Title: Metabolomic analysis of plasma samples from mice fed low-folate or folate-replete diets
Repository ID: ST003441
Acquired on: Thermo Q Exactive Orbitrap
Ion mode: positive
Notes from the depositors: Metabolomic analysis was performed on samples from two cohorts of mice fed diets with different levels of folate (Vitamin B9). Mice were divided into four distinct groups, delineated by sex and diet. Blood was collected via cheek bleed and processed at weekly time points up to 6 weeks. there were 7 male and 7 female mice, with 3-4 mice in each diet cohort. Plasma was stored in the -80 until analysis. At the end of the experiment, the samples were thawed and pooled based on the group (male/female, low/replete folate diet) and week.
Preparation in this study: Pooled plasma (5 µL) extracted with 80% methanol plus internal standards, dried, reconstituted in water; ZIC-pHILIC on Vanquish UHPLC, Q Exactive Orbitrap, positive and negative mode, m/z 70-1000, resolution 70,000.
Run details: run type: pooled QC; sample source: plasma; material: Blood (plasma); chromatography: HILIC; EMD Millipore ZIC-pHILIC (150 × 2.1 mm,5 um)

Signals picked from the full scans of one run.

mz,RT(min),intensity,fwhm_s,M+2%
94.065,19.12,4.5e4,51,-
275.164,19.12,3.7e4,6,-
212.177,19.14,1.7e5,19,-
123.964,19.14,1.3e5,293,-
166.975,19.14,1.1e5,80,-
219.174,19.14,1.0e5,447,-
82.014,19.14,6.3e4,91,-
135.107,19.14,5.2e4,11,-
231.124,19.14,4.3e4,18,-
251.185,19.14,4.2e4,36,-
200.128,19.14,4.1e4,41,-
115.095,19.14,4.1e4,32,-
142.123,19.14,4.0e4,11,-
139.112,19.16,6.4e4,110,-
366.210,19.16,5.5e4,40,-
177.055,19.16,5.3e4,53,-
441.297,19.16,5.0e4,18,-
139.075,19.16,4.9e4,80,-
240.918,19.16,4.7e4,43,-
167.082,19.16,4.5e4,58,-
76.076,19.16,3.8e4,9,-
268.893,19.18,8.2e4,77,-
139.018,19.18,5.9e4,89,-
162.929,19.20,1.0e5,74,-
143.107,19.20,5.4e4,30,-
237.911,19.20,4.8e4,29,-
253.180,19.20,4.5e4,17,-
100.024,19.20,4.5e4,62,-
284.197,19.20,4.4e4,17,-
87.044,19.22,6.6e4,200,-
140.082,19.22,5.8e4,83,-
106.086,19.22,3.7e4,13,-
186.944,19.24,1.5e5,74,-
128.082,19.24,9.2e4,230,-
137.096,19.24,7.3e4,332,-
160.097,19.24,6.9e4,108,-
400.885,19.24,6.1e4,61,-
141.066,19.24,5.2e4,90,-
173.081,19.24,4.8e4,56,-
160.967,19.24,4.5e4,7,-
146.081,19.24,4.3e4,26,-
401.247,19.24,4.2e4,9,-
113.090,19.26,5.6e4,107,-
423.183,19.26,5.1e4,56,-
215.103,19.26,5.1e4,62,-
89.079,19.26,4.0e4,7,-
235.913,19.28,2.1e5,279,-
353.207,19.28,6.7e4,110,-
158.118,19.28,5.3e4,66,-
88.039,19.28,4.9e4,47,-
182.085,19.28,3.9e4,17,-
97.040,19.30,6.2e4,114,-
102.013,19.32,5.0e4,79,-
147.076,19.32,3.9e4,23,-
300.885,19.34,6.1e4,69,-
151.087,19.34,5.0e4,16,-
195.088,19.34,4.7e4,40,-
115.075,19.36,5.5e4,106,-
234.065,19.36,5.0e4,22,-
114.055,19.38,4.1e4,25,-
212.127,19.40,9.1e4,56,-
278.903,19.40,7.6e4,57,-
136.950,19.40,7.5e4,69,-
169.134,19.40,5.9e4,98,-
344.892,19.40,5.6e4,66,-
120.972,19.40,5.2e4,68,-
137.071,19.40,4.6e4,40,-
121.028,19.40,4.5e4,17,-
231.124,19.40,4.2e4,30,-
275.103,19.42,4.1e4,15,-
275.164,19.42,4.0e4,44,-
97.991,19.44,1.2e5,75,-
159.113,19.44,5.6e4,55,-
447.160,19.44,4.6e4,39,-
110.071,19.44,4.1e4,38,-
673.229,19.44,4.0e4,23,-
229.199,19.44,3.9e4,32,-
241.154,19.46,1.6e5,114,-
446.168,19.46,8.9e4,52,-
170.117,19.46,8.1e4,62,-
167.107,19.46,5.9e4,56,-
212.060,19.46,5.5e4,21,-
118.065,19.46,4.1e4,26,-
396.915,19.49,8.0e4,57,-
180.102,19.49,5.0e4,78,-
150.121,19.49,4.1e4,7,-
114.066,19.49,4.0e4,15,-
143.082,19.51,6.1e4,110,-
124.039,19.51,5.9e4,107,-
126.055,19.51,5.7e4,104,-
362.023,19.51,4.4e4,49,-
215.223,19.51,4.4e4,43,-
129.139,19.51,4.2e4,21,-
252.025,19.53,7.8e4,61,-
375.902,19.53,6.1e4,57,-
125.096,19.53,5.0e4,26,-
452.321,19.53,4.9e4,60,-
184.920,19.53,3.9e4,21,-
220.133,19.53,3.8e4,18,-
202.068,19.55,1.0e5,21,-
213.146,19.55,6.1e4,40,-
162.076,19.55,5.9e4,103,-
211.169,19.55,5.3e4,104,-
227.103,19.55,4.7e4,15,-
195.088,19.55,4.6e4,32,-
171.100,19.55,4.6e4,13,-
120.056,19.55,4.5e4,43,-
179.064,19.55,4.2e4,32,-
436.341,19.55,4.0e4,15,-
139.087,19.55,3.9e4,15,-
78.956,19.55,3.7e4,30,-
202.922,19.57,1.7e5,75,-
438.841,19.57,1.4e5,57,-
316.188,19.57,5.3e4,73,-
135.106,19.57,4.9e4,16,-
71.086,19.57,4.2e4,24,-
112.076,19.59,4.4e4,30,-
118.094,19.61,4.8e4,41,-
212.179,19.63,1.6e5,17,-
98.071,19.63,6.0e4,85,-
167.034,19.63,5.5e4,94,-
100.112,19.63,5.2e4,87,-
135.107,19.63,4.8e4,16,-
322.910,19.65,5.4e4,61,-
366.210,19.65,4.6e4,40,-
235.169,19.65,4.3e4,21,-
136.062,19.67,8.8e4,382,-
378.874,19.67,7.6e4,80,-
218.949,19.67,7.1e4,84,-
141.051,19.67,5.8e4,68,-
200.128,19.67,4.2e4,26,-
563.996,19.67,4.0e4,33,-
138.066,19.67,3.9e4,26,-
382.876,19.69,7.5e4,70,-
280.983,19.69,6.2e4,32,-
144.993,19.69,5.8e4,68,-
119.086,19.69,5.3e4,56,-
297.960,19.71,1.2e5,64,-
119.040,19.71,1.1e5,66,-
274.932,19.71,9.4e4,39,-
240.142,19.71,8.7e4,102,-
183.102,19.71,5.6e4,95,-
130.032,19.73,4.6e4,90,-
421.321,19.73,4.4e4,45,-
371.101,19.73,4.3e4,43,-
250.994,19.73,4.0e4,27,-
121.958,19.73,4.0e4,21,-
256.984,19.75,7.1e4,51,-
161.096,19.75,7.1e4,108,-
193.159,19.75,6.8e4,36,-
135.096,19.75,6.0e4,110,-
195.123,19.75,5.8e4,43,-
154.123,19.75,5.3e4,92,-
228.232,19.75,5.0e4,46,-
222.112,19.75,4.9e4,7,-
203.053,19.75,4.9e4,62,-
376.900,19.75,4.7e4,41,-
155.990,19.75,4.5e4,49,-
133.101,19.75,4.5e4,53,-
216.067,19.75,4.0e4,47,-
244.191,19.75,4.0e4,10,-
362.023,19.75,3.9e4,17,-
275.103,19.77,4.9e4,15,-
252.144,19.77,4.9e4,6,-
188.130,19.77,4.5e4,27,-
106.086,19.77,3.9e4,19,-
143.040,19.79,2.7e5,102,-
351.937,19.79,2.2e5,56,-
126.074,19.79,4.9e4,16,-
139.087,19.79,4.8e4,12,-
126.091,19.79,4.7e4,81,-
181.939,19.79,4.6e4,7,-
221.017,19.79,4.6e4,22,-
122.006,19.79,4.4e4,64,-
168.113,19.79,3.8e4,6,-
72.081,19.81,7.8e4,9,-
164.067,19.81,7.2e4,86,-
166.086,19.81,4.7e4,15,-
234.089,19.81,4.4e4,10,-
212.059,19.81,3.8e4,13,-
194.118,19.83,2.4e5,103,-
193.095,19.83,2.2e5,62,-
261.121,19.83,1.1e5,69,-
218.936,19.83,7.0e4,68,-
199.144,19.83,6.4e4,104,-
140.959,19.83,5.0e4,69,-
116.016,19.83,4.7e4,15,-
274.057,19.83,3.9e4,12,-
196.967,19.83,3.8e4,13,-
153.066,19.83,3.7e4,10,-
375.937,19.85,1.3e5,53,-
273.960,19.85,9.8e4,56,-
428.275,19.85,7.5e4,74,-
135.107,19.85,5.6e4,10,-
169.122,19.85,5.4e4,50,-
256.933,19.85,5.3e4,29,-
169.086,19.85,4.7e4,66,-
173.081,19.85,4.6e4,17,-
346.982,19.85,4.1e4,29,-
160.967,19.85,4.1e4,15,-
152.071,19.85,3.8e4,12,-
256.059,19.85,3.7e4,36,-
311.945,19.87,1.4e5,49,-
274.994,19.87,9.7e4,46,-
292.908,19.87,4.3e4,7,-
192.138,19.87,4.0e4,7,-
117.066,19.87,3.9e4,10,-
147.984,19.87,3.8e4,27,-
120.024,19.89,1.2e5,79,-
304.899,19.89,7.9e4,64,-
422.866,19.89,6.4e4,74,-
96.957,19.89,6.2e4,67,-
121.028,19.89,4.4e4,16,-
123.040,19.91,1.9e5,87,-
212.013,19.91,1.6e5,7,-
212.081,19.91,1.4e5,56,-
154.086,19.91,7.4e4,29,-
212.116,19.91,6.2e4,12,-
127.075,19.91,4.8e4,23,-
237.911,19.91,4.3e4,22,-
233.967,19.93,1.5e5,58,-
174.001,19.93,9.2e4,35,-
293.934,19.93,6.8e4,30,-
213.160,19.93,6.2e4,103,-
334.960,19.93,4.7e4,27,-
142.123,19.93,4.2e4,5,-
418.893,19.93,3.9e4,9,-
274.944,19.95,1.9e5,58,-
318.938,19.95,6.4e4,38,-
234.065,19.95,5.8e4,21,-
334.911,19.95,5.0e4,15,-
400.856,19.95,4.9e4,10,-
404.858,19.95,4.2e4,21,-
212.176,19.97,1.7e5,15,-
257.968,19.97,1.0e5,49,-
81.045,19.97,5.5e4,30,-
130.050,19.97,4.9e4,18,-
496.870,19.97,4.1e4,24,-
1097.880,27.00,3.8e4,2,-
1098.017,27.00,4.1e4,2,-
1041.672,27.08,4.2e4,2,-
1086.171,27.10,4.0e4,3,-
1041.779,27.11,3.9e4,2,-
1065.625,27.12,6.5e4,2,-
1077.908,27.12,4.0e4,2,-
1098.139,27.13,5.2e4,2,-
1061.578,27.14,4.4e4,2,-
1079.919,27.14,3.8e4,1,-
1083.816,27.15,4.2e4,2,-
1099.780,27.16,4.0e4,2,-
1024.995,27.19,3.8e4,3,-
1092.315,27.19,4.9e4,3,-
1080.977,27.21,6.1e4,3,-
1079.384,27.21,5.1e4,2,-
1078.274,27.22,3.8e4,3,-
1091.531,27.23,4.5e4,3,-
1091.411,27.23,3.9e4,4,-
1041.491,27.23,6.6e4,1,-
1033.119,27.23,3.8e4,3,-
1089.278,27.24,4.7e4,4,-
1046.517,27.24,3.9e4,3,-
1021.540,27.26,4.3e4,2,-
1035.196,27.26,4.3e4,2,-
1082.931,27.26,4.6e4,2,-
1077.983,27.27,3.7e4,2,-
1091.909,27.28,4.4e4,2,-
1069.185,27.29,4.0e4,2,-
1092.042,27.30,3.8e4,5,-
1089.537,27.31,5.3e4,3,-
1052.266,27.31,3.7e4,2,-
1071.514,27.32,4.1e4,3,-
1025.540,27.33,4.2e4,2,-
1071.891,27.34,6.0e4,4,-
1048.146,27.34,4.9e4,2,-
1071.064,27.34,5.5e4,2,-
1097.252,27.34,5.3e4,2,-
1073.669,27.35,5.2e4,1,-
1089.286,27.35,5.2e4,1,-
1089.538,27.36,9.6e4,1,-
1059.839,27.36,4.5e4,2,-
1034.885,27.36,3.8e4,2,-
1092.040,27.36,4.8e4,2,-
1045.557,27.36,4.5e4,2,-
1051.840,27.37,3.7e4,2,-
1021.489,27.38,3.7e4,3,-
1097.418,27.39,5.5e4,3,-
1098.143,27.39,4.7e4,2,-
1057.697,27.39,4.1e4,2,-
1089.408,27.40,5.3e4,1,-
1055.573,27.40,4.4e4,1,-
1095.019,27.40,4.5e4,1,-
1091.786,27.40,4.4e4,5,-
1077.275,27.40,4.0e4,2,-
1068.116,27.40,5.8e4,1,-
1092.159,27.40,5.5e4,2,-
1077.447,27.40,4.1e4,1,-
1079.046,27.41,5.7e4,2,-
1097.624,27.41,3.8e4,3,-
1057.653,27.41,3.7e4,2,-
1023.072,27.42,3.7e4,3,-
1061.782,27.42,5.7e4,1,-
1089.910,27.42,4.6e4,3,-
1045.774,27.43,4.4e4,3,-
1014.341,27.43,3.7e4,2,-
1090.030,27.43,5.0e4,4,-
1037.233,27.43,3.9e4,2,-
1098.838,27.44,5.0e4,4,-
1086.105,27.44,4.3e4,6,-
1080.205,27.44,4.5e4,2,-
1052.532,27.45,4.6e4,3,-
1084.504,27.45,3.7e4,2,-
1094.272,27.45,4.9e4,2,-
1060.277,27.46,5.2e4,1,-
1073.212,27.47,6.4e4,1,-
1059.562,27.47,4.6e4,2,-
1094.599,27.47,7.5e4,3,-
1090.155,27.47,4.5e4,2,-
1096.660,27.47,4.4e4,3,-
1020.500,27.48,4.6e4,1,-
1065.473,27.48,4.0e4,2,-
1047.980,27.49,6.7e4,5,-
1060.555,27.49,5.0e4,2,-
1095.699,27.49,4.2e4,3,-
1019.802,27.49,4.0e4,2,-
1091.660,27.49,1.3e5,2,-
1046.535,27.49,5.8e4,1,-
1074.600,27.49,5.4e4,3,-
1065.907,27.49,7.3e4,2,-
1085.602,27.49,6.2e4,2,-
1084.792,27.49,5.0e4,1,-
1034.817,27.49,4.9e4,2,-
1091.073,27.49,4.7e4,3,-
1068.706,27.49,4.4e4,2,-
1068.320,27.49,3.8e4,1,-
1039.468,27.50,5.6e4,5,-
1081.950,27.50,3.8e4,2,-
1087.237,27.50,4.9e4,2,-
1060.812,27.50,4.2e4,2,-
1091.406,27.51,9.5e4,3,-
1076.025,27.51,4.6e4,2,-
1089.532,27.51,1.3e5,4,-
1091.537,27.51,9.1e4,6,-
1089.782,27.51,8.0e4,6,-
1044.873,27.51,7.1e4,2,-
1073.224,27.51,5.6e4,3,-
1083.909,27.51,4.4e4,3,-
1095.299,27.51,4.0e4,2,-
1089.155,27.52,7.6e4,6,-
1072.177,27.52,5.5e4,2,-
1044.455,27.52,5.4e4,2,-
1081.626,27.52,4.5e4,2,-
1066.865,27.52,4.4e4,3,-
1096.363,27.52,4.3e4,3,-
1072.559,27.52,5.0e4,1,-
1081.530,27.52,4.5e4,1,-
1092.527,27.53,9.4e4,2,-
1089.282,27.53,6.9e4,7,-
1030.355,27.53,6.6e4,3,-
1089.037,27.53,3.8e4,2,-
1090.033,27.53,6.8e4,2,-
1066.069,27.53,6.0e4,3,-
1054.892,27.53,5.5e4,3,-
1094.385,27.53,5.3e4,2,-
1042.219,27.53,4.9e4,5,-
1075.217,27.53,4.5e4,3,-
1083.751,27.53,4.3e4,3,-
1065.342,27.53,4.2e4,1,-
1078.424,27.53,4.2e4,2,-
1089.406,27.54,1.1e5,4,-
1094.774,27.54,5.2e4,2,-
1096.130,27.54,4.8e4,3,-
1055.471,27.54,4.3e4,1,-
1064.245,27.54,3.7e4,3,-
1087.134,27.54,4.4e4,3,-
1042.308,27.55,6.1e4,2,-
1093.009,27.55,4.7e4,2,-
1089.657,27.55,1.0e5,4,-
1051.030,27.55,7.1e4,2,-
1071.036,27.55,4.0e4,2,-
1091.788,27.56,1.4e5,2,-
1092.159,27.56,5.8e4,6,-
1086.692,27.56,5.2e4,2,-
1078.107,27.56,4.4e4,2,-
1092.036,27.56,8.9e4,3,-
1061.253,27.56,6.8e4,2,-
1067.613,27.56,6.6e4,2,-
1016.450,27.56,6.2e4,2,-
1045.763,27.56,6.1e4,1,-
1046.971,27.57,3.8e4,2,-
1082.250,27.57,4.9e4,3,-
1034.983,27.57,4.3e4,2,-
1067.133,27.57,4.5e4,3,-
1043.157,27.58,5.5e4,3,-
1030.087,27.58,5.4e4,2,-
1028.383,27.58,5.1e4,2,-
1085.099,27.58,4.3e4,3,-
1074.113,27.58,4.2e4,2,-
1091.403,27.59,7.9e4,3,-
1087.429,27.59,6.5e4,2,-
1082.207,27.59,6.3e4,2,-
